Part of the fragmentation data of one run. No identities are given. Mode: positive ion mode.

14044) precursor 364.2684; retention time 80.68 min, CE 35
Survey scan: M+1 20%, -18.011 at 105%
121.124 | 0.07
148.824 | 0.08
152.818 | 0.17
202.978 | 0.10
218.890 | 0.12
245.101 | 0.09
305.255 | 0.51
314.994 | 0.07
318.189 | 0.12
319.738 | 0.14
323.249 | 0.23
346.054 | 0.85
347.157 | 1.00
355.045 | 0.10

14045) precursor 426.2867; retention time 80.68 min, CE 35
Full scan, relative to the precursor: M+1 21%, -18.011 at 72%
159.070 | 0.19
171.069 | 0.10
211.247 | 0.12
214.896 | 0.09
243.183 | 0.13
274.165 | 0.16
280.195 | 0.10
309.358 | 0.44
339.400 | 0.22
373.681 | 0.43
385.027 | 0.29
390.977 | 0.25
408.393 | 1.00
409.376 | 0.34

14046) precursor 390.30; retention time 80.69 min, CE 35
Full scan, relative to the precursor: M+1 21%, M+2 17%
140.886 | 0.01
165.084 | 0.01
247.076 | 0.02
272.121 | 0.01
323.301 | 0.02
341.306 | 1.00
355.238 | 0.08
357.983 | 0.02
359.121 | 0.13
372.421 | 0.01
373.278 | 0.04

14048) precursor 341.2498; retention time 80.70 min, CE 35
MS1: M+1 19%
123.066 | 0.01
135.065 | 0.01
146.985 | 0.02
149.117 | 0.02
161.062 | 0.01
174.969 | 0.01
187.052 | 0.01
231.210 | 0.01
295.192 | 0.02
299.275 | 0.02
305.286 | 0.02
323.301 | 1.00

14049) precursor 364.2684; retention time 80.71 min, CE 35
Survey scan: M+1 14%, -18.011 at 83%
112.914 | 0.51
135.161 | 0.31
137.023 | 0.26
139.007 | 0.10
270.232 | 0.18
273.923 | 0.13
305.122 | 0.32
306.297 | 0.12
319.902 | 0.46
321.073 | 0.26
329.168 | 0.41
341.398 | 0.13
346.007 | 1.00
347.071 | 0.52

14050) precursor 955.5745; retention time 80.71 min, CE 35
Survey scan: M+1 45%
478.112 | 0.53
479.652 | 0.31
497.006 | 0.69
652.937 | 0.18
862.951 | 0.28
952.003 | 1.00

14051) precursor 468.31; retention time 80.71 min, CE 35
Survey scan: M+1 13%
184.071 | 0.17
205.222 | 0.03
276.298 | 0.02
361.201 | 0.03
416.977 | 0.03
422.467 | 0.03
425.165 | 0.02
426.960 | 0.02
446.446 | 0.13
450.353 | 1.00
454.393 | 0.04

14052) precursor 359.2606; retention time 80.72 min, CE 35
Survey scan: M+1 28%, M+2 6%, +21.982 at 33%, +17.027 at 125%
133.149 | 0.09
164.888 | 0.09
179.099 | 0.15
195.117 | 0.11
210.963 | 0.09
235.114 | 0.18
251.248 | 0.24
252.278 | 0.16
275.072 | 0.16
289.207 | 0.14
310.959 | 0.18
316.131 | 0.12
342.303 | 1.00
343.267 | 0.28

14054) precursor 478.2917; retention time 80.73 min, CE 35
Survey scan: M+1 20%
263.271 | 0.03
337.386 | 0.58
417.052 | 0.04
460.233 | 1.00

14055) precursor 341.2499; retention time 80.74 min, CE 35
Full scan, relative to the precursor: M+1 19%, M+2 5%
109.073 | 0.02
121.059 | 0.01
135.175 | 0.02
147.018 | 0.04
165.211 | 0.01
203.145 | 0.01
217.184 | 0.01
323.250 | 1.00

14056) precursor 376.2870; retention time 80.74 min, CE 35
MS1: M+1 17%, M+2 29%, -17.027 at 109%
119.000 | 0.06
161.073 | 0.07
173.964 | 0.13
217.129 | 0.06
251.215 | 0.08
279.961 | 0.13
302.671 | 0.06
320.274 | 0.07
327.136 | 0.08
332.148 | 0.05
341.271 | 1.00
344.991 | 0.15
358.230 | 0.52
359.164 | 0.75

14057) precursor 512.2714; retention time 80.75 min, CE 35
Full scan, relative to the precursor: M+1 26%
184.111 | 0.07
207.072 | 0.20
270.182 | 0.19
322.067 | 0.08
447.670 | 0.27
470.084 | 0.12
476.152 | 0.41
494.194 | 1.00

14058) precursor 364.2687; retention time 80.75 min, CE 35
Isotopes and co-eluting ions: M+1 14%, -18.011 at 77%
118.997 | 0.26
127.009 | 0.16
140.954 | 0.12
163.084 | 0.23
226.243 | 0.24
265.751 | 0.13
283.236 | 0.14
305.264 | 0.76
318.855 | 0.19
328.680 | 0.17
332.906 | 0.12
337.414 | 0.20
346.289 | 1.00
347.119 | 0.68

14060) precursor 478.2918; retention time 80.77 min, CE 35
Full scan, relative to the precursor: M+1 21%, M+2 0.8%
263.317 | 0.04
306.278 | 0.01
337.387 | 0.62
417.234 | 0.04
460.229 | 1.00

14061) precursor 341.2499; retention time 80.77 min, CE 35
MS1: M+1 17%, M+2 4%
108.999 | 0.02
120.917 | 0.01
135.148 | 0.02
147.160 | 0.02
183.017 | 0.01
211.117 | 0.01
223.073 | 0.01
245.199 | 0.01
247.148 | 0.02
285.233 | 0.01
287.211 | 0.01
305.282 | 0.02
323.293 | 1.00

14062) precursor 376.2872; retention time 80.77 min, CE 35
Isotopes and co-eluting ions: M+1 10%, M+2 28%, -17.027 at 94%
139.032 | 0.06
184.069 | 0.14
207.126 | 0.06
225.140 | 0.06
226.892 | 0.05
243.030 | 0.06
278.279 | 0.04
313.049 | 0.09
327.281 | 0.33
333.678 | 0.11
341.138 | 1.00
344.929 | 0.13
358.437 | 0.77
359.160 | 0.24

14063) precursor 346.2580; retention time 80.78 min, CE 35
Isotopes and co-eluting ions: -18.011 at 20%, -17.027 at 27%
141.166 | 0.33
155.002 | 0.41
169.011 | 0.24
178.893 | 0.29
190.994 | 0.41
198.205 | 0.23
211.138 | 0.42
223.260 | 0.31
250.202 | 0.25
268.996 | 0.36
292.961 | 0.51
297.208 | 0.68
328.254 | 1.00
329.132 | 0.70

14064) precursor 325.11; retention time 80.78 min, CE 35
132.992 | 0.02
143.104 | 0.03
149.163 | 0.02
162.947 | 0.04
211.982 | 0.05
219.072 | 0.02
247.138 | 0.10
258.710 | 0.03
268.281 | 0.98
269.242 | 1.00
271.057 | 0.07
279.145 | 0.06
288.962 | 0.30
307.203 | 0.45

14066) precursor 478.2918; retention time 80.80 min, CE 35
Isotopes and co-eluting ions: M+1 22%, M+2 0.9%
245.288 | 0.01
337.358 | 0.62
417.226 | 0.04
460.288 | 1.00

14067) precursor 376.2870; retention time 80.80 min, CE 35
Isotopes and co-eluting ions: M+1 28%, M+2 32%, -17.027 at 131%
138.851 | 0.36
211.032 | 0.32
221.181 | 0.36
238.160 | 0.24
245.982 | 0.07
296.897 | 0.23
331.243 | 0.31
334.957 | 0.36
341.291 | 0.68
359.244 | 1.00

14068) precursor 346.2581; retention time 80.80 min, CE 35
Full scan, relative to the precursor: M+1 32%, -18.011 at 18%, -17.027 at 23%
172.830 | 0.23
225.236 | 0.33
235.256 | 0.40
251.153 | 0.25
275.200 | 0.81
279.198 | 0.52
286.163 | 0.31
293.256 | 0.94
310.291 | 0.34
311.090 | 0.67
325.341 | 0.28
328.367 | 1.00
329.183 | 0.68
337.226 | 0.41

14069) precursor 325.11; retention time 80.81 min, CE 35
162.938 | 0.02
171.031 | 0.01
197.152 | 0.02
212.143 | 0.03
236.130 | 0.01
247.289 | 0.03
253.036 | 0.01
258.720 | 0.02
268.170 | 1.00
269.170 | 0.73
271.069 | 0.06
288.346 | 0.06
288.991 | 0.07
307.237 | 0.14

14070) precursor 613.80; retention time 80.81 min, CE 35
249.095 | 0.35
256.982 | 0.28
290.741 | 0.38
355.273 | 0.26
358.111 | 0.40
485.189 | 0.28
490.188 | 0.29
508.462 | 0.32
553.199 | 0.21
570.175 | 0.23
572.276 | 0.67
582.076 | 0.56
596.317 | 1.00
604.028 | 0.80

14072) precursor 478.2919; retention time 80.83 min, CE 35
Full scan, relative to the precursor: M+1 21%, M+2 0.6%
198.038 | 0.01
246.230 | 0.02
263.260 | 0.02
320.321 | 0.01
337.363 | 0.26
338.398 | 0.74
416.750 | 0.01
418.248 | 0.02
460.272 | 0.22
461.253 | 1.00

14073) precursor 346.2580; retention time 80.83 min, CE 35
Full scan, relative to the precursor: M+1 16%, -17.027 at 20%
179.171 | 0.16
197.001 | 0.29
223.135 | 0.16
243.180 | 0.11
250.794 | 0.12
253.168 | 0.18
269.140 | 0.12
275.165 | 0.45
279.283 | 0.16
293.341 | 0.51
310.330 | 0.25
325.209 | 0.23
328.196 | 1.00
329.043 | 0.37

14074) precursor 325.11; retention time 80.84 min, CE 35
144.951 | 0.01
162.905 | 0.02
170.972 | 0.01
197.138 | 0.01
212.096 | 0.03
247.273 | 0.02
268.149 | 1.00
269.234 | 0.50
270.886 | 0.02
289.038 | 0.11
307.249 | 0.10

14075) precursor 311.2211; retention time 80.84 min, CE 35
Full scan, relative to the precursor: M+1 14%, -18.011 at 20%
142.962 | 0.02
168.978 | 0.04
177.057 | 0.02
182.033 | 0.02
195.126 | 0.03
227.197 | 0.03
239.294 | 0.03
251.133 | 0.02
253.113 | 0.07
264.134 | 0.02
265.309 | 0.02
267.234 | 0.04
275.223 | 0.14
293.176 | 1.00

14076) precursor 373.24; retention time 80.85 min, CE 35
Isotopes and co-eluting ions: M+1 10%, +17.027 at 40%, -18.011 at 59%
149.090 | 0.12
171.132 | 0.14
193.141 | 0.24
201.119 | 0.09
203.139 | 0.15
209.224 | 0.05
229.081 | 0.18
253.160 | 0.19
281.270 | 0.72
283.289 | 0.33
327.339 | 0.23
355.329 | 1.00
356.027 | 0.08
364.843 | 0.13

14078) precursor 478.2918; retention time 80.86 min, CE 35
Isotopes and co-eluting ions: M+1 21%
245.114 | 0.01
246.185 | 0.02
263.282 | 0.01
333.348 | 0.01
337.326 | 0.48
338.368 | 0.62
417.102 | 0.03
418.171 | 0.05
435.003 | 0.01
460.235 | 0.51
461.236 | 1.00
461.872 | 0.01

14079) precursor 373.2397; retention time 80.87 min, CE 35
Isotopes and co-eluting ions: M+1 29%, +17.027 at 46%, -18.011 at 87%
197.144 | 0.06
207.260 | 0.05
214.985 | 0.07
261.072 | 0.05
265.260 | 0.14
279.233 | 0.27
281.276 | 0.20
283.197 | 0.16
319.334 | 0.05
327.209 | 0.09
342.165 | 0.05
355.135 | 1.00
356.033 | 0.08
357.019 | 0.08

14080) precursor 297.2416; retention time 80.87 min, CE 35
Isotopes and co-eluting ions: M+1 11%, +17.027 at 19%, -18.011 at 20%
123.124 | 0.02
183.015 | 0.02
197.168 | 0.06
203.044 | 0.02
207.244 | 0.02
210.981 | 0.03
221.198 | 0.04
231.022 | 0.02
237.207 | 0.03
239.207 | 0.09
243.308 | 0.03
261.163 | 0.07
279.251 | 1.00
288.321 | 0.02

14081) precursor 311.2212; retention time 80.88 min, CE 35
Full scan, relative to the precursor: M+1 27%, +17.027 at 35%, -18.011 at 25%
97.001 | 0.02
182.961 | 0.02
190.892 | 0.01
194.108 | 0.02
195.175 | 0.02
198.766 | 0.01
213.250 | 0.01
223.236 | 0.01
225.111 | 0.02
253.107 | 0.06
265.017 | 0.02
267.166 | 0.02
275.113 | 0.17
293.277 | 1.00

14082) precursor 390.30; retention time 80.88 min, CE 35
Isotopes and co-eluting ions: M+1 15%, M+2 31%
234.171 | 0.01
341.327 | 1.00
355.137 | 0.05
359.152 | 0.14
373.279 | 0.02
381.340 | 0.03

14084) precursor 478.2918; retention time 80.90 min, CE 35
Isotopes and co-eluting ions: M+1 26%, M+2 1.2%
154.914 | 0.03
211.211 | 0.01
245.180 | 0.02
264.191 | 0.02
317.282 | 0.01
435.410 | 0.01
441.241 | 0.03
442.487 | 0.01
460.454 | 0.17
461.252 | 1.00
461.962 | 0.01

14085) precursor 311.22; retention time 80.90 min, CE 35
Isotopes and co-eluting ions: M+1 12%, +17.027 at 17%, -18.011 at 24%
167.128 | 0.03
177.093 | 0.02
185.099 | 0.02
199.042 | 0.02
209.185 | 0.02
210.999 | 0.04
222.944 | 0.03
224.983 | 0.04
238.964 | 0.02
253.119 | 0.05
264.938 | 0.02
269.109 | 0.02
275.223 | 0.15
293.300 | 1.00

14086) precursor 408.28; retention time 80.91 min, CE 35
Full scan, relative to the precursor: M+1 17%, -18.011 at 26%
125.023 | 0.13
133.131 | 0.21
185.075 | 0.12
239.063 | 0.24
271.342 | 0.27
323.270 | 0.34
341.264 | 1.00
355.388 | 0.32
367.174 | 0.11
372.885 | 0.75
377.656 | 0.16
380.774 | 0.12
390.365 | 0.24
391.350 | 0.15

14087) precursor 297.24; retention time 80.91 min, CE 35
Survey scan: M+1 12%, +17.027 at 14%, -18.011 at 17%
153.165 | 0.02
169.062 | 0.04
181.165 | 0.04
197.043 | 0.09
199.249 | 0.03
203.075 | 0.04
209.118 | 0.05
221.104 | 0.03
225.046 | 0.03
237.298 | 0.04
239.091 | 0.13
243.196 | 0.03
279.277 | 1.00
281.274 | 0.03

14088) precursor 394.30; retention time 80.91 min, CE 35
149.890 | 0.26
185.009 | 0.17
201.186 | 0.12
231.940 | 0.13
274.110 | 0.24
327.728 | 0.19
334.341 | 0.23
345.369 | 0.24
352.025 | 0.14
357.716 | 0.20
363.140 | 0.12
364.201 | 0.16
376.200 | 1.00
377.130 | 0.69

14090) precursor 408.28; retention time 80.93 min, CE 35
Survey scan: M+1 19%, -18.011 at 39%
126.891 | 0.07
185.221 | 0.13
229.255 | 0.12
317.726 | 0.08
318.835 | 0.38
341.231 | 0.98
343.782 | 0.20
348.049 | 0.25
355.093 | 0.14
359.085 | 0.50
373.229 | 0.32
376.760 | 0.23
390.324 | 1.00
391.317 | 0.11

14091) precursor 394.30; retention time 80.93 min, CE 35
215.223 | 0.09
238.984 | 0.15
241.260 | 0.08
274.084 | 0.27
282.232 | 0.14
322.668 | 0.17
337.953 | 0.44
341.306 | 0.53
345.271 | 0.41
353.178 | 0.30
360.231 | 0.08
376.992 | 1.00
384.979 | 0.64

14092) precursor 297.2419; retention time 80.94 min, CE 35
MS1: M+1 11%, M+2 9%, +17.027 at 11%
112.952 | 0.02
139.019 | 0.04
178.994 | 0.04
183.082 | 0.03
211.141 | 0.03
221.073 | 0.02
237.246 | 0.07
239.169 | 0.16
243.253 | 0.03
251.125 | 0.02
253.042 | 0.04
261.253 | 0.14
279.160 | 1.00
288.148 | 0.03

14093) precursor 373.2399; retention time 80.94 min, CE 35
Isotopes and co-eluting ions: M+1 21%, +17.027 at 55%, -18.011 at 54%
145.174 | 0.06
173.152 | 0.09
196.927 | 0.17
201.053 | 0.12
240.985 | 0.14
251.016 | 0.12
265.224 | 0.14
279.221 | 0.21
283.103 | 0.19
294.321 | 0.07
297.334 | 0.11
327.281 | 0.13
355.343 | 1.00
357.064 | 0.06

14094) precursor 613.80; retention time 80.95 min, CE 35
180.917 | 0.53
288.173 | 0.82
409.238 | 0.50
442.735 | 0.42
454.959 | 0.31
470.124 | 0.33
490.120 | 0.67
512.235 | 1.00
552.904 | 0.53

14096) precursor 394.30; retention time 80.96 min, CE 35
134.170 | 0.07
148.893 | 0.28
152.811 | 0.22
159.053 | 0.17
235.258 | 0.07
257.158 | 0.14
300.134 | 0.30
315.675 | 0.48
320.280 | 0.23
345.147 | 0.41
353.086 | 0.07
358.945 | 0.43
376.385 | 0.55
377.239 | 1.00

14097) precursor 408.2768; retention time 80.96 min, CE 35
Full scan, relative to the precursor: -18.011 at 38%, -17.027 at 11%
119.042 | 0.51
185.153 | 0.56
213.152 | 0.59
265.062 | 0.40
273.282 | 0.28
279.079 | 0.53
285.856 | 0.41
322.351 | 0.33
328.348 | 0.34
341.371 | 0.44
355.437 | 1.00
367.042 | 0.38
373.078 | 0.76
390.264 | 0.86

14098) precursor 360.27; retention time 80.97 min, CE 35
151.097 | 0.12
175.087 | 0.06
179.138 | 0.09
211.179 | 0.05
235.192 | 0.11
251.235 | 0.07
252.318 | 0.09
275.259 | 0.12
293.219 | 0.05
311.040 | 0.15
324.786 | 0.10
328.675 | 0.06
341.135 | 0.06
342.393 | 1.00

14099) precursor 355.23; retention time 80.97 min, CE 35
145.061 | 0.03
151.089 | 0.01
157.104 | 0.07
158.858 | 0.02
165.129 | 0.03
187.106 | 0.04
266.870 | 0.05
284.351 | 0.02
285.204 | 0.05
297.336 | 0.05
309.185 | 0.07
314.188 | 0.27
319.128 | 0.02
337.236 | 1.00

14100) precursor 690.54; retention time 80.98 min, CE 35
390.300 | 0.13
396.923 | 0.40
519.541 | 0.32
556.407 | 0.10
567.361 | 0.09
576.123 | 0.30
600.396 | 0.11
602.558 | 0.09
626.076 | 0.12
637.364 | 0.39
649.296 | 0.22
653.331 | 0.18
672.464 | 0.35
673.311 | 1.00

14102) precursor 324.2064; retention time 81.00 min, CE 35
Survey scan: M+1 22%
212.164 | 0.03
268.200 | 1.00

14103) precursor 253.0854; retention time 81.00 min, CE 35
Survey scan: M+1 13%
135.036 | 0.17
151.047 | 0.53
152.039 | 0.19
179.068 | 0.08
188.941 | 0.11
190.790 | 0.09
193.035 | 0.12
195.188 | 0.10
197.166 | 0.09
217.143 | 0.22
223.187 | 0.08
225.277 | 0.22
235.070 | 1.00
238.058 | 0.36

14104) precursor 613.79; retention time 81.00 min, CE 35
283.068 | 0.40
403.820 | 0.87
425.441 | 0.25
430.828 | 0.65
433.263 | 1.00
483.190 | 0.14
559.572 | 0.24
584.909 | 0.51
596.325 | 0.60

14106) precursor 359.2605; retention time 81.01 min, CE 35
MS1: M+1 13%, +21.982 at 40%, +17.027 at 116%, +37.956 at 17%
122.994 | 0.11
135.176 | 0.09
147.160 | 0.08
183.157 | 0.18
193.125 | 0.10
223.174 | 0.07
275.087 | 0.10
310.796 | 0.17
314.313 | 0.08
325.154 | 0.11
329.368 | 0.10
342.352 | 1.00
343.121 | 0.33
351.700 | 0.09

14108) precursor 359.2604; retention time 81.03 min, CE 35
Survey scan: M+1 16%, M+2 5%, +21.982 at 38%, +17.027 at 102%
219.185 | 0.02
233.178 | 0.01
247.251 | 0.03
251.297 | 0.22
265.169 | 0.14
292.082 | 0.01
293.135 | 0.02
296.210 | 0.01
299.344 | 0.01
309.015 | 0.01
323.170 | 0.07
328.133 | 0.01
331.349 | 0.01
341.277 | 1.00

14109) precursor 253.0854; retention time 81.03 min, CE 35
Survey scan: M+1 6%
135.023 | 0.11
151.029 | 0.88
151.989 | 0.11
165.080 | 0.06
170.956 | 0.09
177.039 | 0.06
189.151 | 0.10
193.092 | 0.21
195.113 | 0.15
197.154 | 0.14
217.240 | 0.56
225.127 | 0.20
235.162 | 1.00
238.089 | 0.17

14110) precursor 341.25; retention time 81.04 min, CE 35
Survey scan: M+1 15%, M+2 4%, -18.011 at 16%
121.065 | 0.02
135.104 | 0.01
138.932 | 0.02
147.013 | 0.01
170.960 | 0.01
181.048 | 0.01
233.070 | 0.02
247.293 | 0.01
261.258 | 0.01
289.226 | 0.01
294.271 | 0.04
307.206 | 0.04
311.908 | 0.02
325.321 | 1.00

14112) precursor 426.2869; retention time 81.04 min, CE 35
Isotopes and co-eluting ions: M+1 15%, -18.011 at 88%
124.968 | 0.05
156.898 | 0.07
160.928 | 0.08
251.143 | 0.18
255.254 | 0.12
296.265 | 0.07
321.022 | 0.10
389.803 | 0.31
391.250 | 0.19
395.174 | 0.06
403.240 | 0.10
408.150 | 1.00
409.195 | 0.36
417.305 | 0.13

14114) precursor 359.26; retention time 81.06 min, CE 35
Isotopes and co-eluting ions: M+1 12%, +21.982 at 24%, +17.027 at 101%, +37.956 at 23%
108.929 | 0.01
201.211 | 0.01
247.298 | 0.03
251.253 | 0.14
265.096 | 0.04
269.220 | 0.01
323.369 | 0.01
341.261 | 1.00

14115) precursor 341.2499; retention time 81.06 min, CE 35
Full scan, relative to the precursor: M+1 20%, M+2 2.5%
122.981 | 0.01
130.831 | 0.01
157.161 | 0.01
219.109 | 0.01
226.786 | 0.02
247.280 | 0.02
272.258 | 0.01
297.193 | 0.02
301.356 | 0.01
306.692 | 0.02
307.323 | 0.05
312.307 | 0.01
324.693 | 0.07
325.352 | 1.00

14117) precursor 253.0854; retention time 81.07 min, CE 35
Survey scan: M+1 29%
83.045 | 0.18
84.889 | 0.08
113.027 | 0.08
150.912 | 0.68
175.135 | 0.08
190.167 | 0.11
193.065 | 0.06
197.145 | 0.10
211.059 | 0.14
216.892 | 0.29
235.088 | 1.00
238.157 | 0.17
244.168 | 0.07
253.082 | 0.34

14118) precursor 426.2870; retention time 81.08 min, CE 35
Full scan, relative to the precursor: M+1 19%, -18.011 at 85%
233.052 | 0.06
268.031 | 0.04
268.984 | 0.03
337.108 | 0.08
340.317 | 0.03
359.273 | 0.05
363.134 | 0.04
367.242 | 0.08
371.768 | 0.04
380.180 | 0.06
385.263 | 0.08
386.262 | 0.08
408.197 | 1.00
411.408 | 0.20

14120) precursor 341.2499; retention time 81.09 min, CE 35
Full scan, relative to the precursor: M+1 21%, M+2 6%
108.999 | 0.01
146.914 | 0.01
199.209 | 0.02
247.012 | 0.02
273.333 | 0.02
294.258 | 0.02
307.187 | 0.08
325.305 | 1.00

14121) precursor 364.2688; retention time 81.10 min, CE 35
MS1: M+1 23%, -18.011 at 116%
122.948 | 0.14
154.986 | 0.21
182.930 | 0.19
203.015 | 0.15
225.271 | 0.18
243.930 | 0.15
269.265 | 0.16
305.175 | 0.17
323.331 | 0.48
329.098 | 0.14
333.249 | 0.09
346.245 | 0.80
347.099 | 1.00
355.900 | 0.16

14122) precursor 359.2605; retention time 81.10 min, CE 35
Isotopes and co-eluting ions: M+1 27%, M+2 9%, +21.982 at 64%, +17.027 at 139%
149.114 | 0.01
181.167 | 0.02
239.131 | 0.02
247.154 | 0.04
249.246 | 0.01
251.192 | 0.15
265.329 | 0.08
279.222 | 0.01
296.340 | 0.01
314.208 | 0.02
315.333 | 0.04
323.344 | 0.08
329.189 | 0.01
341.198 | 1.00

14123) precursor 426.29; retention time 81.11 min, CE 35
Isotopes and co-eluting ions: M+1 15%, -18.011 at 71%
205.073 | 0.06
258.860 | 0.07
281.271 | 0.06
288.333 | 0.04
320.237 | 0.13
350.352 | 0.06
363.754 | 0.07
374.786 | 0.11
380.174 | 0.11
381.174 | 0.04
390.421 | 0.14
408.072 | 1.00
409.113 | 0.10
411.151 | 0.20

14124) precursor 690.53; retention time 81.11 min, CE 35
364.028 | 0.64
505.360 | 0.83
520.150 | 0.20
602.581 | 0.24
612.424 | 0.51
661.482 | 0.30
672.255 | 1.00
673.154 | 0.46

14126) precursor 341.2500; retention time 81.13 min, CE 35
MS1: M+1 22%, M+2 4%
123.062 | 0.01
135.027 | 0.01
146.943 | 0.02
149.109 | 0.01
161.048 | 0.02
187.027 | 0.01
189.043 | 0.01
203.143 | 0.02
211.226 | 0.01
245.192 | 0.02
247.255 | 0.03
299.163 | 0.01
305.234 | 0.02
323.280 | 1.00

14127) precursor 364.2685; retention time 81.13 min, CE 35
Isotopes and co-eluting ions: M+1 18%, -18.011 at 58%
133.064 | 0.17
139.002 | 0.22
140.976 | 0.22
147.059 | 0.15
151.073 | 0.27
171.009 | 0.49
197.253 | 0.15
203.028 | 0.41
227.256 | 0.39
248.191 | 0.06
277.330 | 0.11
305.237 | 0.70
347.104 | 1.00

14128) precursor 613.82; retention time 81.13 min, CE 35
218.129 | 0.30
368.898 | 0.13
385.369 | 0.10
476.984 | 0.06
553.301 | 0.09
595.098 | 0.11
596.189 | 1.00

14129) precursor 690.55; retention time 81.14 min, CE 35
425.186 | 0.53
486.286 | 0.46
518.378 | 1.00
546.734 | 0.84
563.992 | 0.37
586.238 | 0.50
626.390 | 0.40
638.700 | 0.41
641.187 | 0.67
644.288 | 0.50
652.239 | 0.35
654.558 | 0.52
666.871 | 0.58
672.179 | 0.76

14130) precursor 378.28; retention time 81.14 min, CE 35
137.068 | 0.65
173.195 | 0.26
180.983 | 0.47
220.991 | 0.22
279.067 | 0.40
289.035 | 0.34
343.223 | 1.00
361.444 | 0.68

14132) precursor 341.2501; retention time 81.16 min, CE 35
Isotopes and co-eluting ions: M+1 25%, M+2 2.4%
120.957 | 0.03
135.048 | 0.02
147.000 | 0.01
148.890 | 0.01
156.999 | 0.02
175.001 | 0.02
203.206 | 0.01
231.255 | 0.01
245.150 | 0.01
247.261 | 0.04
299.056 | 0.01
305.290 | 0.02
323.281 | 1.00
325.932 | 0.01

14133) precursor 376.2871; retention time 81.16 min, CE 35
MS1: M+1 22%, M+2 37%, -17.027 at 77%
112.982 | 0.06
146.940 | 0.07
154.941 | 0.06
161.090 | 0.09
208.094 | 0.11
230.118 | 0.13
263.063 | 0.06
287.311 | 0.08
295.310 | 0.09
341.177 | 1.00
352.788 | 0.07
358.350 | 0.75
359.258 | 0.55
367.394 | 0.30

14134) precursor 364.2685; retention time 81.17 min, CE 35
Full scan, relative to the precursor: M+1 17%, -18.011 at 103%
122.979 | 0.21
132.995 | 0.13
151.109 | 0.21
201.170 | 0.14
203.065 | 0.18
237.104 | 0.17
277.295 | 0.12
305.165 | 0.58
310.983 | 0.17
320.828 | 0.24
323.195 | 0.11
333.742 | 0.18
346.152 | 1.00
347.247 | 1.00

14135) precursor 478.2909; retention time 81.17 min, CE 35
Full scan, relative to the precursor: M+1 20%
142.908 | 0.05
209.069 | 0.02
315.068 | 0.02
322.137 | 0.01
337.362 | 0.69
365.323 | 0.05
376.218 | 0.02
411.043 | 0.08
414.462 | 0.02
418.312 | 0.02
421.385 | 0.02
434.819 | 0.02
441.702 | 0.01
460.316 | 1.00

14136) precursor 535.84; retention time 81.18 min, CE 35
232.177 | 0.21
242.789 | 0.26
269.184 | 1.00
345.160 | 0.28
373.338 | 0.61
517.224 | 0.59

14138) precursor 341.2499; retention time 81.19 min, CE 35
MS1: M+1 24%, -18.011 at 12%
120.992 | 0.02
132.858 | 0.02
135.077 | 0.01
136.993 | 0.01
147.072 | 0.02
148.905 | 0.02
177.215 | 0.01
211.180 | 0.01
247.250 | 0.06
299.330 | 0.01
305.157 | 0.02
323.353 | 1.00

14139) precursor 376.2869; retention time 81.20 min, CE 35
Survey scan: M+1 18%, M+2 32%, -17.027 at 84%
169.098 | 0.07
214.042 | 0.05
257.901 | 0.08
282.166 | 0.07
309.311 | 0.10
316.133 | 0.06
317.038 | 0.07
327.138 | 0.21
341.320 | 1.00
344.930 | 0.18
350.124 | 0.08
355.430 | 0.06
358.106 | 0.58
359.167 | 0.64

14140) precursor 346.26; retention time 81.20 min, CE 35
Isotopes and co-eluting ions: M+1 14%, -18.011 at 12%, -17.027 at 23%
126.969 | 0.25
223.182 | 0.16
235.259 | 0.24
242.269 | 0.12
251.043 | 0.23
253.073 | 0.17
275.271 | 0.31
279.329 | 0.16
282.959 | 0.15
293.228 | 0.12
310.338 | 0.49
311.180 | 0.27
328.126 | 1.00
329.186 | 0.51

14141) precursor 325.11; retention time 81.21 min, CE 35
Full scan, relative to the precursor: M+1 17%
126.982 | 0.01
162.992 | 0.02
212.091 | 0.06
213.123 | 0.02
268.142 | 1.00
269.148 | 0.59
271.258 | 0.03
288.809 | 0.15
306.685 | 0.03
307.329 | 0.10

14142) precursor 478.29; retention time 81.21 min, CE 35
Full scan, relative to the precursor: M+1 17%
155.125 | 0.02
168.138 | 0.03
245.215 | 0.03
288.150 | 0.02
317.959 | 0.03
337.304 | 0.86
339.217 | 0.02
365.285 | 0.02
384.470 | 0.01
404.330 | 0.02
442.389 | 0.04
443.151 | 0.03
460.172 | 1.00
461.071 | 0.04

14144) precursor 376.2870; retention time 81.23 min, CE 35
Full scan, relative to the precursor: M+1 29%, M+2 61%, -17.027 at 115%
165.090 | 0.06
224.959 | 0.07
243.166 | 0.18
251.245 | 0.03
272.988 | 0.02
274.088 | 0.06
281.288 | 0.02
317.378 | 0.03
318.254 | 0.04
326.839 | 0.05
341.284 | 1.00
345.267 | 0.07
348.398 | 0.04
358.949 | 0.52

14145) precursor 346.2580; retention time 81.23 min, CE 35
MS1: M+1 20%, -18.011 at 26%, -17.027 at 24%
151.048 | 0.19
197.027 | 0.22
211.170 | 0.22
235.191 | 0.23
237.103 | 0.16
252.988 | 0.20
275.219 | 0.37
289.841 | 0.33
293.260 | 0.59
297.243 | 0.15
310.967 | 0.75
315.151 | 0.20
328.093 | 1.00
329.025 | 0.73

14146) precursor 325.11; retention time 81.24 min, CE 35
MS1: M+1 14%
162.975 | 0.04
212.078 | 0.04
213.079 | 0.01
237.073 | 0.02
247.242 | 0.02
252.926 | 0.04
258.102 | 0.02
259.057 | 0.03
263.215 | 0.02
268.169 | 1.00
269.193 | 0.65
271.064 | 0.08
288.794 | 0.23
307.189 | 0.16

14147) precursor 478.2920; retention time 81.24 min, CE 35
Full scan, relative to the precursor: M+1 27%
278.116 | 0.04
306.307 | 0.03
337.398 | 0.75
354.981 | 0.03
393.016 | 0.03
411.377 | 0.07
417.029 | 0.02
418.182 | 0.03
433.224 | 0.04
441.802 | 0.02
443.273 | 0.05
450.254 | 0.04
460.284 | 1.00
461.700 | 0.04

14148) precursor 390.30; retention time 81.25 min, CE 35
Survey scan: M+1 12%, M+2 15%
299.089 | 0.01
327.149 | 0.01
341.349 | 1.00
355.289 | 0.04
359.018 | 0.10
373.229 | 0.01

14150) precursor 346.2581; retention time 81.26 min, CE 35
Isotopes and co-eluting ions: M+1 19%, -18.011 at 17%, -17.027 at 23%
189.087 | 0.13
197.205 | 0.21
217.002 | 0.14
235.250 | 0.24
247.205 | 0.21
253.291 | 0.25
254.779 | 0.15
269.197 | 0.18
275.096 | 0.46
286.824 | 0.14
296.779 | 0.16
310.928 | 0.35
328.098 | 1.00
328.949 | 0.32

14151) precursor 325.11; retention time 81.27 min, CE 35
171.049 | 0.03
193.070 | 0.02
198.910 | 0.02
216.931 | 0.03
225.217 | 0.07
247.200 | 0.08
258.066 | 0.03
258.919 | 0.07
268.247 | 0.48
269.147 | 1.00
271.049 | 0.06
284.220 | 0.02
288.905 | 0.41
307.350 | 0.23

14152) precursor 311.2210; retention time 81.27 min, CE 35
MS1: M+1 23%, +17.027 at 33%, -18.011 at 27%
147.114 | 0.02
168.893 | 0.02
183.206 | 0.03
185.155 | 0.02
195.116 | 0.04
197.054 | 0.02
199.117 | 0.02
211.156 | 0.02
225.111 | 0.02
251.193 | 0.02
253.220 | 0.05
275.214 | 0.18
283.197 | 0.03
293.151 | 1.00

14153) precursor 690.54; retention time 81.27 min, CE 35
487.021 | 0.73
509.328 | 0.57
660.923 | 0.85
673.243 | 1.00

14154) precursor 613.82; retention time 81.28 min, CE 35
269.308 | 0.18
353.804 | 0.16
475.283 | 0.06
491.027 | 0.07
495.099 | 0.31
529.540 | 0.20
576.361 | 0.09
588.282 | 0.11
596.361 | 1.00
597.550 | 0.12
604.128 | 0.20

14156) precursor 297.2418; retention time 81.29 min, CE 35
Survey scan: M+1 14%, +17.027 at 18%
96.938 | 0.02
139.000 | 0.04
156.907 | 0.02
159.150 | 0.03
165.162 | 0.02
169.032 | 0.02
197.160 | 0.06
221.055 | 0.02
225.150 | 0.02
237.208 | 0.05
239.061 | 0.06
251.300 | 0.02
267.116 | 0.02
279.238 | 1.00

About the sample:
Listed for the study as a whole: food metagenome, blank sample
Instrument: LTQ-FT (Thermo Fisher Scientific)
Run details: food: Liquid milk; organism: food metagenome
Data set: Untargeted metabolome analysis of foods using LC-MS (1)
